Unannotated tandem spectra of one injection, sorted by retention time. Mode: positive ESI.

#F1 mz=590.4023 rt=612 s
155.076 <3>
174.073 <2>
175.073 <2>
203.094 <3>
232.108 <2>
233.111 <2>
249.069 <2>
251.046 <2>
447.299 <3>
505.340 <2>
563.392 <2>
590.403 <100>

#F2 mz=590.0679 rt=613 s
155.076 <3>
174.074 <5>
175.071 <4>
203.093 <3>
204.091 <2>
232.115 <9>
249.066 <4>
261.135 <2>
307.100 <2>
389.253 <2>
447.283 <2>
505.341 <2>
563.377 <2>
590.068 <100>

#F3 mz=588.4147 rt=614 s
155.081 <39>
174.073 <87>
175.070 <56>
203.095 <70>
204.092 <38>
232.113 <89>
249.065 <48>
261.134 <32>
389.258 <51>
447.291 <37>
467.326 <33>
505.335 <41>
558.019 <100>
586.058 <54>

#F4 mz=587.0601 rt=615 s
99.081 <30>
154.057 <25>
155.081 <29>
203.094 <72>
204.097 <23>
232.111 <43>
261.135 <26>
380.252 <24>
389.257 <30>
438.787 <23>
505.338 <36>
558.020 <100>

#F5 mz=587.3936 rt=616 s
155.080 <61>
174.073 <73>
175.068 <28>
175.133 <24>
203.100 <43>
204.092 <32>
249.059 <26>
261.131 <25>
389.253 <34>
413.984 <28>
505.331 <27>
558.013 <100>

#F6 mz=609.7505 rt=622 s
117.092 <3>
155.078 <4>
232.113 <2>
233.114 <2>
313.199 <2>
380.251 <2>
380.752 <3>
389.256 <3>
467.306 <2>
496.343 <2>
505.337 <3>
609.751 <100>

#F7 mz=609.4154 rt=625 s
117.091 <3>
174.073 <3>
203.095 <3>
232.114 <2>
233.112 <2>
233.179 <1>
261.141 <2>
389.255 <2>
409.268 <2>
438.294 <2>
447.291 <2>
467.309 <2>
505.339 <3>
609.416 <100>

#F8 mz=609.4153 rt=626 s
117.090 <1>
155.078 <2>
174.074 <3>
203.096 <4>
232.111 <3>
307.106 <2>
389.260 <2>
438.295 <2>
447.295 <2>
505.344 <2>
539.280 <2>
563.378 <2>
597.320 <2>
609.415 <100>

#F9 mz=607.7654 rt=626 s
117.092 <56>
154.058 <58>
155.079 <42>
161.080 <55>
203.094 <86>
204.094 <42>
232.115 <100>
290.148 <50>
389.257 <61>
438.294 <43>
447.295 <65>
505.337 <86>
539.274 <37>
563.390 <54>

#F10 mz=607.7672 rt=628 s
117.091 <58>
155.083 <55>
174.073 <71>
175.072 <53>
203.092 <89>
232.114 <64>
233.112 <48>
249.066 <61>
261.134 <48>
262.131 <46>
307.110 <45>
389.252 <52>
447.291 <55>
563.381 <100>

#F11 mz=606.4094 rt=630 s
87.046 <69>
174.075 <80>
203.094 <73>
204.096 <55>
232.115 <66>
233.110 <84>
249.066 <69>
261.133 <64>
389.254 <100>
439.297 <67>
447.294 <50>
467.312 <74>
505.337 <72>
563.379 <57>

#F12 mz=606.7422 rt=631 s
115.078 <43>
117.092 <97>
155.082 <70>
157.123 <70>
174.074 <93>
203.093 <57>
232.116 <100>
233.116 <40>
233.178 <42>
290.157 <45>
386.229 <43>
409.769 <40>
447.292 <44>
505.326 <39>

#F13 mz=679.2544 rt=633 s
270.870 <4>
288.883 <4>
290.887 <4>
337.108 <49>
338.106 <9>
365.138 <100>
366.140 <26>
367.142 <4>
677.405 <5>

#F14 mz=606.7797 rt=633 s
99.082 <30>
117.092 <100>
174.071 <68>
175.137 <49>
204.089 <28>
233.175 <34>
496.326 <30>
603.743 <29>

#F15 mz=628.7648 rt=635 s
155.077 <2>
174.072 <2>
203.097 <3>
204.090 <2>
371.243 <2>
389.261 <2>
438.295 <2>
447.300 <3>
467.313 <3>
496.831 <2>
505.344 <2>
563.387 <3>
621.417 <2>
628.763 <100>

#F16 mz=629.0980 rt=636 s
117.090 <3>
203.097 <1>
307.112 <1>
380.246 <2>
389.254 <3>
445.273 <2>
447.294 <4>
467.312 <2>
496.332 <2>
505.345 <2>
563.382 <3>
621.424 <3>
622.420 <2>
629.098 <100>

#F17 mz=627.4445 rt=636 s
117.094 <7>
174.074 <8>
175.136 <7>
203.095 <8>
249.063 <5>
261.135 <6>
380.244 <6>
389.252 <5>
447.299 <9>
467.311 <5>
542.015 <12>
621.422 <6>
624.040 <100>
625.038 <17>

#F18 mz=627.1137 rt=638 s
117.093 <5>
232.115 <9>
380.248 <5>
409.267 <4>
447.294 <5>
467.310 <6>
478.001 <5>
505.341 <7>
542.010 <9>
560.027 <4>
563.378 <5>
623.038 <8>
624.037 <100>
625.043 <13>

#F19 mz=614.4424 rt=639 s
87.046 <41>
99.082 <27>
108.087 <100>
115.076 <45>
117.092 <65>
137.107 <39>
157.123 <28>
166.128 <25>
175.133 <54>
233.175 <31>
389.253 <31>
447.293 <52>
505.335 <37>
563.380 <46>

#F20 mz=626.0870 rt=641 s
478.995 <3>
540.008 <4>
541.012 <9>
559.023 <3>
622.033 <11>
623.035 <100>
624.037 <21>

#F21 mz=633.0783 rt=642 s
174.068 <6>
175.069 <6>
203.094 <5>
249.063 <5>
268.878 <9>
286.885 <11>
288.880 <7>
505.339 <5>
628.758 <6>
629.093 <13>
629.430 <100>
629.764 <99>
630.102 <29>
630.430 <10>

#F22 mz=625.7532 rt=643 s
393.973 <6>
455.991 <4>
475.998 <5>
477.992 <8>
540.010 <17>
541.012 <8>
558.021 <6>
622.032 <93>
623.036 <100>
624.038 <18>

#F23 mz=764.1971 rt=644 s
175.133 <5>
186.122 <5>
400.263 <5>
409.272 <7>
438.246 <5>
438.281 <5>
438.792 <5>
447.292 <7>
467.317 <6>
467.813 <5>
496.330 <8>
679.478 <6>
737.508 <5>
764.195 <100>

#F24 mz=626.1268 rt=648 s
540.011 <4>
541.011 <10>
559.021 <3>
622.030 <11>
623.035 <100>
624.037 <20>

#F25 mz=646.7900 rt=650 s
117.093 <22>
232.114 <22>
313.205 <16>
337.106 <100>
389.258 <17>
409.269 <20>
409.771 <17>
438.293 <23>
438.797 <15>
447.295 <21>
467.310 <23>
496.331 <17>
505.339 <23>
621.430 <22>

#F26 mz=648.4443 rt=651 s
117.093 <2>
337.107 <12>
338.109 <2>
371.243 <2>
389.256 <2>
409.265 <2>
438.290 <3>
447.296 <4>
467.309 <2>
467.814 <1>
505.336 <3>
563.383 <2>
621.417 <3>
648.444 <100>

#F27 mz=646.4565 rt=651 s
174.074 <83>
203.093 <85>
232.116 <60>
337.104 <100>
380.248 <90>
389.249 <72>
409.269 <92>
409.772 <53>
438.293 <77>
447.297 <88>
467.318 <55>
505.336 <64>
563.374 <51>
621.421 <63>

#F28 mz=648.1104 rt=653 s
232.117 <2>
337.107 <8>
380.250 <2>
389.250 <3>
409.271 <2>
438.293 <2>
438.793 <2>
447.295 <3>
467.317 <2>
496.334 <2>
505.331 <2>
563.380 <2>
621.422 <3>
648.110 <100>

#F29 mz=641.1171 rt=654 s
117.092 <56>
351.227 <43>
380.249 <53>
389.254 <61>
409.270 <75>
409.771 <46>
438.291 <100>
447.297 <89>
467.308 <51>
496.335 <49>
505.338 <62>
525.357 <50>
563.384 <37>
621.423 <40>

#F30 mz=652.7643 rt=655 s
117.092 <6>
174.074 <6>
337.107 <100>
338.108 <18>
389.249 <6>
447.279 <5>
481.236 <6>
539.272 <5>
621.424 <7>
648.779 <9>
649.112 <51>
649.449 <46>
649.779 <22>
650.116 <6>

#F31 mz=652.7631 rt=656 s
174.073 <9>
249.061 <5>
337.107 <100>
338.111 <24>
447.302 <4>
505.341 <5>
563.378 <5>
621.432 <6>
648.441 <6>
648.780 <12>
649.112 <34>
649.445 <48>
649.779 <23>
650.113 <9>

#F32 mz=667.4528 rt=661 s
99.079 <3>
175.072 <3>
175.133 <5>
203.095 <5>
232.109 <3>
389.256 <5>
438.287 <3>
447.295 <4>
496.335 <3>
505.335 <7>
621.421 <3>
667.456 <100>

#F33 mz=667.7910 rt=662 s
175.128 <3>
380.250 <4>
389.255 <5>
409.272 <5>
409.775 <2>
429.289 <3>
438.289 <3>
447.294 <6>
467.317 <2>
505.342 <3>
563.381 <3>
621.423 <3>
666.001 <2>
667.793 <100>

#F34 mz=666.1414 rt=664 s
117.091 <100>
175.132 <47>
261.133 <45>
380.252 <47>
389.253 <74>
409.261 <72>
409.769 <45>
438.287 <68>
447.291 <77>
467.306 <57>
505.332 <97>
525.352 <58>
563.377 <51>
621.422 <51>

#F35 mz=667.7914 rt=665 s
117.092 <2>
174.074 <2>
331.209 <2>
389.257 <3>
409.267 <5>
438.295 <3>
438.789 <2>
447.296 <3>
467.300 <2>
505.343 <3>
525.354 <2>
563.382 <3>
621.423 <5>
667.791 <100>

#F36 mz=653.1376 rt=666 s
87.046 <9>
108.087 <15>
115.077 <8>
117.092 <15>
137.107 <9>
157.123 <11>
166.131 <8>
175.134 <11>
233.176 <6>
337.106 <100>
338.110 <14>
389.251 <10>
447.296 <10>
505.339 <10>

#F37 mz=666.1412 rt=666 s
117.092 <70>
203.091 <45>
351.227 <51>
389.253 <64>
409.274 <76>
438.290 <98>
447.297 <100>
467.308 <72>
467.821 <54>
496.337 <66>
505.335 <83>
525.349 <45>
563.374 <50>
621.419 <51>

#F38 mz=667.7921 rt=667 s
186.126 <2>
351.227 <2>
380.248 <3>
380.751 <2>
389.253 <3>
409.272 <4>
438.290 <3>
447.296 <4>
467.308 <4>
496.334 <2>
505.339 <3>
563.378 <4>
621.422 <3>
667.792 <100>

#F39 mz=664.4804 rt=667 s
117.091 <54>
351.228 <49>
380.246 <71>
389.252 <73>
409.263 <67>
438.291 <100>
438.794 <56>
447.294 <97>
467.307 <85>
467.816 <52>
496.336 <56>
505.330 <97>
525.353 <44>
621.417 <64>

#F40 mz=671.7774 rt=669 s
286.883 <5>
621.421 <6>
667.793 <16>
668.126 <100>
668.460 <61>
668.795 <39>
669.131 <10>
669.436 <4>

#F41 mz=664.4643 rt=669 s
175.132 <41>
380.248 <61>
389.254 <90>
409.270 <92>
438.290 <90>
438.795 <41>
447.293 <100>
467.312 <47>
496.332 <59>
496.831 <41>
505.335 <73>
525.353 <61>
563.382 <65>
621.427 <52>

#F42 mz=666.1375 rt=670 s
203.096 <41>
313.202 <47>
380.247 <66>
389.254 <47>
409.270 <78>
409.773 <56>
438.288 <69>
447.298 <72>
467.310 <100>
496.329 <41>
505.338 <71>
525.350 <51>
563.378 <51>
621.422 <84>

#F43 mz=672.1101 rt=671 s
174.073 <6>
233.117 <6>
249.065 <6>
286.883 <8>
307.104 <9>
447.293 <10>
505.332 <6>
621.426 <6>
667.789 <10>
668.125 <28>
668.458 <100>
668.792 <57>
669.129 <34>
669.434 <11>

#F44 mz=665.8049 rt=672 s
117.092 <46>
313.198 <38>
351.228 <53>
380.249 <84>
389.253 <75>
409.270 <75>
438.288 <78>
438.790 <83>
447.295 <75>
467.311 <56>
496.332 <64>
505.336 <73>
563.377 <66>
621.416 <100>

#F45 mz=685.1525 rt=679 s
99.083 <47>
115.079 <35>
117.092 <54>
313.200 <38>
380.247 <56>
389.251 <48>
409.264 <43>
438.288 <100>
447.297 <67>
496.334 <45>
505.343 <59>
563.367 <47>
621.424 <64>
679.459 <44>

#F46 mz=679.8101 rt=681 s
337.106 <43>
338.110 <10>
365.138 <100>
366.144 <17>
380.252 <9>
409.268 <18>
438.289 <13>
438.792 <10>
447.295 <15>
467.308 <9>
525.353 <10>
676.787 <14>
677.124 <18>
677.421 <17>

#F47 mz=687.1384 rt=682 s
380.244 <3>
389.254 <3>
438.291 <6>
438.791 <2>
447.294 <5>
467.312 <3>
467.813 <3>
496.333 <3>
505.340 <3>
554.378 <2>
563.380 <3>
621.422 <3>
679.456 <2>
687.140 <100>

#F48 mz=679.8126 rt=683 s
117.093 <11>
337.106 <47>
338.110 <13>
365.138 <100>
366.143 <23>
389.253 <10>
409.262 <13>
409.772 <11>
438.292 <23>
447.299 <12>
467.311 <16>
496.335 <14>
505.330 <10>
525.356 <10>

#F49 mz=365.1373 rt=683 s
243.102 <10>
365.138 <100>

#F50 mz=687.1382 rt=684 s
157.104 <2>
380.248 <2>
389.253 <2>
409.269 <4>
438.286 <3>
438.793 <2>
447.296 <3>
467.311 <3>
505.341 <3>
525.351 <2>
563.379 <3>
621.416 <3>
679.464 <3>
687.139 <100>

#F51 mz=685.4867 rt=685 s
313.198 <40>
371.246 <39>
380.250 <70>
389.254 <72>
409.263 <76>
438.289 <95>
438.791 <36>
447.294 <71>
467.310 <62>
505.339 <67>
525.359 <34>
563.381 <100>
621.416 <73>
679.460 <54>

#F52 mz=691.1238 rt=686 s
174.072 <3>
307.111 <3>
365.146 <4>
687.141 <12>
687.474 <100>
687.807 <89>
688.141 <31>
688.477 <13>
688.807 <4>

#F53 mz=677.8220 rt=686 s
117.091 <14>
337.107 <41>
365.137 <100>
366.145 <13>
380.245 <15>
389.252 <18>
409.268 <32>
409.769 <14>
438.288 <22>
447.293 <30>
467.311 <16>
467.818 <13>
496.330 <22>
525.354 <16>

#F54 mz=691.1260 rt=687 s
203.093 <3>
687.139 <13>
687.473 <100>
687.807 <92>
688.143 <34>
688.477 <12>
688.815 <4>

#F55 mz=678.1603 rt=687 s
117.092 <11>
337.106 <49>
365.139 <100>
366.138 <21>
380.249 <12>
389.252 <22>
409.271 <31>
438.288 <26>
467.310 <31>
467.810 <15>
496.330 <22>
505.339 <16>
525.352 <13>
563.380 <13>

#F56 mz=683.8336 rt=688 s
351.225 <61>
380.248 <88>
380.749 <51>
389.253 <59>
409.269 <83>
438.290 <79>
438.790 <57>
447.293 <81>
467.309 <100>
467.812 <49>
496.334 <63>
505.335 <48>
563.380 <67>
679.461 <57>

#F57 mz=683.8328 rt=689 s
351.223 <52>
380.247 <53>
389.254 <65>
409.269 <96>
438.291 <90>
438.793 <60>
447.296 <100>
467.315 <80>
496.329 <81>
496.835 <52>
505.335 <56>
563.382 <51>
621.419 <53>
679.464 <77>

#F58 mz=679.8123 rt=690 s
117.091 <20>
337.107 <38>
365.139 <100>
366.142 <25>
380.247 <22>
389.253 <19>
409.267 <22>
438.289 <31>
447.294 <35>
467.311 <34>
467.812 <28>
496.332 <20>
505.339 <26>
525.353 <28>

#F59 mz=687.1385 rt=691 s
117.092 <2>
380.246 <3>
389.252 <3>
409.268 <4>
438.288 <4>
447.296 <4>
467.310 <4>
496.332 <3>
505.334 <2>
525.355 <2>
563.380 <3>
621.420 <3>
679.460 <4>
687.139 <100>

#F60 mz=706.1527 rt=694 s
365.138 <100>
366.138 <21>
380.249 <5>
466.307 <6>
496.327 <5>
525.354 <4>
679.455 <5>
706.149 <76>

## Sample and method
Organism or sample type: Homo sapiens
Mass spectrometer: maXis
Preparation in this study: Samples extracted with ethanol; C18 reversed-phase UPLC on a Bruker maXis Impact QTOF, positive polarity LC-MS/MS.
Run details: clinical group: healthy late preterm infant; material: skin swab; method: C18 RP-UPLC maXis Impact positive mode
